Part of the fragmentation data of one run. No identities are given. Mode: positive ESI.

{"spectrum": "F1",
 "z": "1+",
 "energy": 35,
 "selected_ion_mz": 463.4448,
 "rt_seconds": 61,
 "mz": [102.0801, 114.1089, 120.0855, 141.1105, 147.0758, 155.1537, 167.0695, 170.1038, 171.1335, 180.0704, 198.1826, 217.1190, 223.1646, 247.1305, 249.1498, 273.1521, 281.0518, 292.1982, 295.2531, 304.2052, 308.2410, 335.2849, 342.2203, 350.3081, 351.3198, 352.3252, 363.3134, 376.2552, 392.1287, 407.3817, 408.3836, 419.3862, 446.3152, 461.1815, 463.4451],
 "h": [4, 3, 1, 1, 3, 7, 2, 3, 3, 2, 1, 2, 2, 1, 4, 1, 2, 3, 9, 2, 2, 1, 2, 1, 21, 3, 2, 6, 2, 36, 9, 1, 1, 3, 100]}

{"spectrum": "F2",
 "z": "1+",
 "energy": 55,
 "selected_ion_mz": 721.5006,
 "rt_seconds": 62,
 "mz": [101.0601, 102.0919, 119.0458, 121.1031, 123.1150, 126.0503, 132.0797, 159.0971, 161.1317, 176.1060, 204.1308, 206.1196, 254.1693, 255.1165, 255.2290, 283.2591, 284.2633, 287.1941, 327.0785, 376.2569, 383.1327, 439.1966, 478.2390, 495.2578, 718.8064, 719.8323],
 "h": [26, 21, 5, 6, 25, 9, 27, 17, 21, 19, 6, 14, 5, 12, 29, 17, 12, 5, 17, 18, 29, 100, 4, 52, 16, 12]}

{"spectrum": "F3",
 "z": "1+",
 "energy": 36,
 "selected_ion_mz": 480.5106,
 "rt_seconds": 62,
 "mz": [100.0710, 102.0894, 103.0832, 103.1308, 104.0865, 104.1074, 110.1008, 119.0838, 123.1146, 133.0987, 137.1302, 138.1230, 158.1570, 166.0671, 172.1632, 200.1941, 202.0859, 217.1912, 227.1728, 254.2496, 256.2576, 281.0537, 285.2968, 302.1810, 308.2164, 312.3156, 341.3576, 375.3401, 382.3983, 423.3467, 476.0020, 478.3112, 480.5098],
 "h": [3, 7, 5, 7, 4, 5, 8, 4, 9, 4, 6, 11, 2, 5, 2, 7, 4, 3, 4, 5, 23, 3, 6, 4, 2, 1, 7, 3, 5, 1, 2, 3, 100]}

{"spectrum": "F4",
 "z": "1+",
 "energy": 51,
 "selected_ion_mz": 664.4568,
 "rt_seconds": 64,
 "mz": [103.0513, 118.0750, 119.0838, 121.0624, 121.0988, 133.0820, 147.1158, 165.0874, 227.1992, 233.1864, 251.0435, 277.2132, 308.1003, 327.0750, 328.0773, 383.1368, 384.1405, 437.3391, 439.2000, 440.2042, 495.2620, 495.3593, 496.2685, 534.5264],
 "h": [2, 3, 3, 13, 4, 12, 5, 3, 4, 29, 4, 5, 3, 41, 6, 97, 15, 3, 100, 26, 57, 4, 4, 4]}

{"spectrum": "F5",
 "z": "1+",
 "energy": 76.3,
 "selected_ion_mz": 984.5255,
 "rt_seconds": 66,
 "mz": [105.0690, 113.0568, 148.0743, 174.0888, 266.9939, 311.2933, 355.0702, 704.3604],
 "h": [100, 73, 93, 70, 64, 55, 35, 74]}

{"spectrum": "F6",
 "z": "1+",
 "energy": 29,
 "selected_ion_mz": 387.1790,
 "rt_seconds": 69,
 "mz": [105.0689, 106.0712, 119.0465, 175.0132],
 "h": [100, 6, 3, 7]}

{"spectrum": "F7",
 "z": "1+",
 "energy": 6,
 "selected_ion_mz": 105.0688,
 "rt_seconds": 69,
 "mz": [103.0523, 105.0686],
 "h": [11, 100]}

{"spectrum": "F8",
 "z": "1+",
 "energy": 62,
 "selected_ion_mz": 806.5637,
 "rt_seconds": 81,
 "mz": [109.0983, 124.9980, 131.0821, 146.9801, 166.0582, 184.0399, 184.0717, 270.3104, 610.4379],
 "h": [9, 19, 3, 12, 2, 3, 100, 3, 2]}

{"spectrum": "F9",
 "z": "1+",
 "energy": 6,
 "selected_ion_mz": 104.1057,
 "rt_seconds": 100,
 "mz": [103.0515, 103.0937, 104.0614, 104.1052],
 "h": [1, 1, 1, 100]}

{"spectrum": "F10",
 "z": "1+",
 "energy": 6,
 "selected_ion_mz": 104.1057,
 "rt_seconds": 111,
 "mz": [104.1058],
 "h": [100]}

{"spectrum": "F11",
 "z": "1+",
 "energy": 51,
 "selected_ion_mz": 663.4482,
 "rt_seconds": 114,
 "mz": [123.1156, 124.9992, 175.0677, 183.1084, 184.0710, 185.0725, 251.0452, 307.0986, 327.0747, 383.1107, 383.1367, 384.1434, 439.1984, 440.1999, 463.2780, 495.2606, 495.3063, 551.3152, 646.3705],
 "h": [3, 11, 4, 4, 14, 4, 5, 3, 31, 5, 85, 2, 100, 3, 2, 61, 2, 2, 3]}

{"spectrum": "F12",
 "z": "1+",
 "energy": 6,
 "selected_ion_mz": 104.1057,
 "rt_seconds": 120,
 "mz": [104.1059, 104.5344],
 "h": [100, 1]}

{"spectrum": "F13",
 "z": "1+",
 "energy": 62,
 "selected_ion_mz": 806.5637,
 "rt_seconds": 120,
 "mz": [104.1040, 121.0989, 124.9974, 146.9839, 166.0591, 183.2340, 184.0714],
 "h": [2, 3, 19, 4, 4, 2, 100]}

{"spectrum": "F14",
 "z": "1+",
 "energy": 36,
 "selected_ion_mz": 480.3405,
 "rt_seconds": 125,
 "mz": [102.0900, 103.9441, 104.1054, 109.0982, 123.0769, 123.1145, 124.9987, 125.9998, 127.0886, 137.1278, 143.0800, 146.0808, 154.9586, 155.0792, 166.0620, 167.0607, 181.0252, 182.0291, 184.0728, 196.1300, 198.1251, 238.1226, 240.0984, 255.1344, 279.1314, 283.1251, 376.1367, 442.3225, 462.3270, 478.2542, 478.3409, 480.3377],
 "h": [10, 5, 100, 5, 3, 5, 89, 7, 2, 2, 4, 3, 4, 15, 34, 5, 45, 2, 45, 2, 5, 3, 10, 3, 3, 6, 3, 4, 3, 3, 6, 4]}

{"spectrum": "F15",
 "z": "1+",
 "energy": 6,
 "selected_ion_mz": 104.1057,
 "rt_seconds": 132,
 "mz": [104.1050, 104.2604],
 "h": [100, 2]}

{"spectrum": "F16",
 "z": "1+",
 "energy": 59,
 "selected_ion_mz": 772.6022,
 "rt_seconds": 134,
 "mz": [104.1055, 124.9982, 184.0713, 185.0747],
 "h": [3, 16, 100, 7]}

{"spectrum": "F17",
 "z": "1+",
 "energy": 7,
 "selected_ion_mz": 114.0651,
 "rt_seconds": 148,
 "mz": [113.1073, 114.0647, 114.0888, 114.2987],
 "h": [3, 100, 5, 1]}

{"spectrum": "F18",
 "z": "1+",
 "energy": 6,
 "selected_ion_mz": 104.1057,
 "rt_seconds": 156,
 "mz": [104.0601, 104.1057],
 "h": [4, 100]}

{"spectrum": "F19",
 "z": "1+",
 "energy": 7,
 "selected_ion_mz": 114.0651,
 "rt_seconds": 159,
 "mz": [114.0648],
 "h": [100]}

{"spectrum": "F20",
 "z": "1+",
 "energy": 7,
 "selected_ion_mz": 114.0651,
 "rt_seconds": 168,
 "mz": [113.1066, 114.0384, 114.0651],
 "h": [1, 1, 100]}

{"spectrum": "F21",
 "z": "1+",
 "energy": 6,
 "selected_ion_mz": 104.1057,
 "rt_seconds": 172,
 "mz": [103.0520, 103.1308, 103.9576, 104.0667, 104.1059],
 "h": [10, 6, 3, 3, 100]}

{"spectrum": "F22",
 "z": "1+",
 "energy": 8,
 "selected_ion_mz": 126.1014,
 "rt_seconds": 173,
 "mz": [124.9929, 126.0385, 126.0618, 126.1014],
 "h": [1, 3, 3, 100]}

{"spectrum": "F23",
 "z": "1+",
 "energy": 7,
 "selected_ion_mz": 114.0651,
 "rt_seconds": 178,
 "mz": [110.1304, 114.0649],
 "h": [1, 100]}

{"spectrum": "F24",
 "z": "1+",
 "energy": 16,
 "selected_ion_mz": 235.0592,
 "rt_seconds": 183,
 "mz": [102.0884, 112.1130, 113.0696, 116.9990, 120.0789, 128.0854, 129.0506, 134.1169, 137.0568, 140.1142, 142.1217, 156.0986, 158.0870, 159.0439, 160.1355, 161.0605, 161.1361, 170.9745, 178.1222, 187.1901, 189.0725, 192.0351, 192.1364, 193.1045, 200.1017, 216.1143, 217.0432, 218.1311, 218.1516, 219.0114, 235.0584],
 "h": [9, 12, 6, 5, 9, 2, 8, 11, 10, 5, 8, 12, 9, 13, 3, 4, 5, 14, 10, 8, 3, 9, 6, 13, 10, 11, 1, 1, 7, 4, 100]}

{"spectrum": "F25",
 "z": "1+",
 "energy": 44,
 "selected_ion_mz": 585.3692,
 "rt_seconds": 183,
 "mz": [102.0896, 104.1039, 109.0992, 110.1010, 123.1162, 128.1037, 129.0949, 145.0473, 162.0789, 184.0708, 184.1662, 195.1181, 202.1052, 228.1189, 311.2883, 324.2117, 451.2708, 583.2897],
 "h": [100, 4, 4, 3, 19, 6, 3, 8, 2, 4, 8, 3, 28, 6, 3, 3, 2, 2]}

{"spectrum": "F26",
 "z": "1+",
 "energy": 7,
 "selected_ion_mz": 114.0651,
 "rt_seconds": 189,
 "mz": [113.1071, 114.0345, 114.0651, 114.1013],
 "h": [7, 2, 100, 7]}

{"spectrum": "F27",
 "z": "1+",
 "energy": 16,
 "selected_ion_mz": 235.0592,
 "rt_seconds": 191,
 "mz": [100.0754, 100.0890, 102.0897, 121.0951, 134.0966, 135.0096, 149.0681, 156.1137, 161.1405, 163.0871, 171.1363, 184.1403, 206.0960, 217.0471, 217.0984, 217.1857, 218.0799, 221.1116, 235.0595],
 "h": [7, 7, 16, 6, 7, 6, 13, 7, 2, 3, 6, 4, 5, 9, 4, 2, 3, 3, 100]}

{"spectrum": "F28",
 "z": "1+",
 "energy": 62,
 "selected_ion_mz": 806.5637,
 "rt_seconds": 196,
 "mz": [104.1045, 105.0657, 121.0989, 124.9996, 126.9983, 127.0845, 145.0471, 146.9789, 166.0572, 184.0715, 185.0737, 203.8373, 250.2464, 257.2453, 355.1417, 389.0519, 506.5642, 551.3987],
 "h": [9, 2, 4, 24, 2, 2, 4, 7, 3, 100, 13, 3, 4, 3, 4, 2, 3, 3]}

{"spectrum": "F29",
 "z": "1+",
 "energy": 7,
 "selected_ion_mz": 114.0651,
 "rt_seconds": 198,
 "mz": [113.1050, 114.0650, 114.1032, 114.1271],
 "h": [10, 100, 14, 1]}

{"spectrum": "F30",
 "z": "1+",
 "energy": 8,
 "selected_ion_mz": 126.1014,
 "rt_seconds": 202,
 "mz": [107.0567, 126.1016],
 "h": [3, 100]}

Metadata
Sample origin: Homo sapiens
Mass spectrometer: Agilent 6550 QTOF
Sample: material: follicular fluid; method: HILIC positive mode; sample source: Follicular fluid; fertility status: Control
Title: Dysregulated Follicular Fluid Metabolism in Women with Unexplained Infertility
